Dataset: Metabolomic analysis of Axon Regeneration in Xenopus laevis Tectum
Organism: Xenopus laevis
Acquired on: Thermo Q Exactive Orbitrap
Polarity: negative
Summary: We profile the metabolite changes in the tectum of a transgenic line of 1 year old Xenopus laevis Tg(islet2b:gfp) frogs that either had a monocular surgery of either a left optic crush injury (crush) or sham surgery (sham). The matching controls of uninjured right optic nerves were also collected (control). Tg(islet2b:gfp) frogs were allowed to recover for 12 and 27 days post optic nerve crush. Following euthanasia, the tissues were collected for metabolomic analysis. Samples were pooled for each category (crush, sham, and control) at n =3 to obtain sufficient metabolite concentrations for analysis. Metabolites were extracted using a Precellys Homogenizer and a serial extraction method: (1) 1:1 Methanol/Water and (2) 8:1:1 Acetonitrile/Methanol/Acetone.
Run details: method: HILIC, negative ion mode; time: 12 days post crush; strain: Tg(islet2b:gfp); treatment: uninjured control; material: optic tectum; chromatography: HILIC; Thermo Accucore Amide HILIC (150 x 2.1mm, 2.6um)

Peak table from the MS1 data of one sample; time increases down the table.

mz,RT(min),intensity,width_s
196.8109,1.86,2.2e4,4
173.0844,1.86,1.7e4,6
137.9935,1.86,1.3e4,6
408.1793,1.86,1.1e4,4
180.8757,1.86,1.0e4,5
207.9183,1.86,9.1e3,4
172.0829,1.86,8.2e3,4
82.9706,1.88,2.5e4,10
173.0844,1.95,1.2e4,7
167.8360,1.95,9.5e3,60
159.8686,1.98,7.7e4,6
193.8151,1.98,6.8e4,9
142.8957,1.98,2.3e4,7
105.9593,1.98,2.0e4,4
157.8715,2.00,2.1e5,13
160.8412,2.00,1.9e5,9
162.8383,2.00,1.9e5,13
212.9789,2.00,1.5e5,53
80.9736,2.00,1.4e5,22
216.8767,2.00,1.0e5,7
107.9927,2.00,9.8e4,22
262.9762,2.00,7.4e4,38
146.9651,2.00,7.3e4,7
241.8989,2.00,7.0e4,7
164.8353,2.00,6.0e4,20
129.9748,2.00,5.6e4,4
82.9706,2.00,4.8e4,10
139.0010,2.00,4.4e4,13
198.8080,2.00,3.4e4,17
194.9881,2.00,3.3e4,19
185.8651,2.00,3.2e4,7
186.0014,2.00,3.2e4,4
109.9985,2.00,3.0e4,5
84.9894,2.00,2.9e4,15
243.8994,2.00,2.7e4,16
135.0038,2.00,2.1e4,6
137.9935,2.00,2.0e4,16
102.9557,2.00,1.9e4,4
191.0000,2.00,1.6e4,39
85.9983,2.00,1.4e4,7
144.8940,2.00,1.2e4,18
215.8801,2.00,1.2e4,4
172.0911,2.00,1.2e4,20
172.0834,2.00,1.1e4,6
138.0046,2.00,1.1e4,34
245.8949,2.00,1.1e4,7
158.8459,2.00,1.1e4,8
177.8649,2.00,9.8e3,23
172.0833,2.00,9.4e3,10
132.8694,2.00,9.1e3,6
197.8026,2.00,9.0e3,7
180.8757,2.00,8.9e3,18
68.9944,2.02,3.2e4,7
148.9517,2.02,1.7e4,12
134.8650,2.07,2.1e5,4
178.8798,2.09,9.8e4,13
159.8686,2.09,6.9e4,6
144.9909,2.09,2.2e4,24
174.0940,2.09,1.3e4,18
231.0709,2.09,1.0e4,18
165.9022,2.09,8.4e3,22
148.9056,2.09,8.4e3,13
136.8610,2.10,9.1e4,5
186.1031,2.10,4.6e4,18
224.8034,2.10,2.7e4,14
109.9985,2.10,2.7e4,4
391.1893,2.10,2.5e4,22
105.9593,2.10,2.3e4,13
185.8651,2.10,2.2e4,6
408.1794,2.10,1.3e4,12
172.0834,2.10,1.3e4,14
200.9976,2.10,1.2e4,18
172.0914,2.10,1.2e4,5
345.1836,2.10,1.1e4,16
172.0842,2.10,1.0e4,13
142.8957,2.14,2.2e4,7
159.8686,2.16,6.8e4,9
214.1347,2.16,5.2e4,22
68.9944,2.16,3.9e4,7
173.0844,2.16,2.4e4,23
172.0911,2.16,1.6e4,17
197.8026,2.16,8.6e3,8
129.9748,2.19,5.9e4,8
198.8079,2.19,3.7e4,5
128.9586,2.19,3.0e4,3
135.0038,2.19,2.7e4,10
383.1575,2.19,9.0e3,16
316.9482,2.19,8.5e3,17
193.8151,2.24,6.9e4,13
186.1031,2.24,5.1e4,7
139.0010,2.24,3.7e4,7
180.9725,2.24,3.5e4,12
190.9280,2.24,3.5e4,4
185.8652,2.24,3.1e4,13
142.8957,2.24,2.3e4,8
128.9586,2.24,2.1e4,5
105.9593,2.24,2.0e4,18
248.9606,2.24,1.8e4,7
137.0082,2.24,1.8e4,4
162.8383,2.26,2.0e5,3
